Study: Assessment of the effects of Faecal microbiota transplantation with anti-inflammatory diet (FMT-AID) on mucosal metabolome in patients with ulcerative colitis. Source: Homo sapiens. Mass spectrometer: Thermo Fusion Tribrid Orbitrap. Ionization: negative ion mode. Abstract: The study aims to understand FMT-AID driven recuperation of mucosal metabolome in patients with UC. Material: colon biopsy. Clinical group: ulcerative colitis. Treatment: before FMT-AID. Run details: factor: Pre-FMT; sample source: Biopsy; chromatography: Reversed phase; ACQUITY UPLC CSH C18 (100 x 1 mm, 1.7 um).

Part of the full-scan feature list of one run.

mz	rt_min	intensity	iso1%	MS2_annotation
695.4280	11.29	1.9e6	46
478.2941	11.35	6.5e6	26	LPE 18:1, C23H46NO7P [M-H]-
693.4124	11.35	3.3e5	44	C40H57N2O8-
546.2817	11.35	1.2e5	28	C24H46NNaO9P-
334.2599	11.41	2.6e5	-
311.1688	11.44	3.3e6	18	C17H27O3S-
325.1845	11.44	2.8e6	19
339.2000	11.44	1.3e6	21
528.3097	11.44	3.3e5	31	LPE 22:4, C27H48NO7P [M-H]-
417.2413	11.44	1.6e5	-
804.5773	11.44	1.3e5	51
271.2280	11.47	2.3e5	18	C16H31O3-
436.2835	11.50	3.7e6	23	C21H43NO6P-
301.2175	11.50	1.0e6	23
419.3016	11.50	1.1e5	26
91.0035	11.53	4.2e6	-
466.2940	11.53	2.2e5	22	LPE 17:0, C22H46NO7P [M-H]-
327.1802	11.53	1.2e5	-
592.3623	11.53	1.1e5	33	LPC 20:2, C28H54NO7P [M+HCOO]-
327.2542	11.56	2.1e5	21	C19H35O4-
449.3121	11.56	1.6e5	22
100.9334	11.59	1.3e6	-
504.3098	11.59	1.7e5	24	LPE 20:2, C25H48NO7P [M-H]-
438.2991	11.65	2.0e5	21
462.2992	11.71	1.4e6	24	C23H46NO6P [M-H]-
265.1481	11.71	6.4e5	-	C12H26O4S [M-H]-
524.2994	11.71	3.0e5	28	LPS 18:0, C24H48NO9P [M-H]-
313.1645	11.71	1.4e5	21
580.4949	11.71	1.3e5	40	C35H66NO5-
619.2892	11.71	1.1e5	-	LPI 20:4, C29H49O12P [M-H]-
209.0948	11.74	1.1e5	10	C8H18O4P-
91.0035	11.77	4.1e6	-
480.3097	11.77	1.5e5	25
375.2753	11.83	2.2e5	21
192.9288	11.86	2.1e5	-
471.2423	11.86	1.3e5	-
365.2465	11.86	1.1e5	22
100.9334	11.89	2.3e6	-
304.9142	11.89	2.3e5	6
259.0283	11.92	1.9e5	12
113.9261	11.92	1.3e5	-
146.9232	11.92	1.2e5	-
372.9016	11.92	1.1e5	8
131.9442	11.95	3.1e5	-
128.9496	11.95	1.3e5	-
130.9441	11.98	2.6e6	1
112.9855	11.98	1.3e6	-
101.9336	11.98	2.9e5	6
116.9207	11.98	2.8e5	8
110.9756	11.98	1.7e5	-
180.8620	11.98	1.1e5	-
198.9227	11.98	1.0e5	-
130.9440	12.04	2.6e6	1
100.9334	12.04	2.4e6	-
115.9205	12.04	2.4e6	-
132.9233	12.04	4.8e5	-
170.8332	12.04	1.4e5	-
98.9390	12.04	1.2e5	-
91.0035	12.07	4.1e6	-
100.9335	12.07	2.3e6	-
116.9283	12.07	1.7e6	-
112.9855	12.07	1.5e6	-
99.9256	12.07	1.5e5	-
91.0035	12.15	4.3e6	-
115.9205	12.15	2.1e6	-
112.9855	12.15	1.5e6	-
232.0594	12.15	2.6e5	23
112.9855	12.27	1.4e6	-
116.9284	12.36	1.7e6	-
100.9335	12.36	1.3e6	-
91.0035	12.39	4.7e6	-
91.0035	12.48	4.9e6	-
116.9283	12.48	1.7e6	-
164.9272	12.48	1.7e5	-
102.9566	12.48	1.7e5	-
221.9469	12.60	4.0e5	-
134.8945	12.60	1.2e5	-
89.0242	12.63	1.1e6	-
91.0035	12.66	5.1e6	-
89.0243	12.89	1.3e6	-
91.0035	13.10	5.2e6	-
91.0035	13.16	5.2e6	-
91.0035	13.22	5.2e6	-
89.0242	13.25	1.4e6	-
91.0035	13.43	5.1e6	-
91.0035	13.55	5.2e6	-
116.9284	13.55	1.2e6	-
91.0035	13.70	5.1e6	-
207.9312	13.76	4.3e5	-
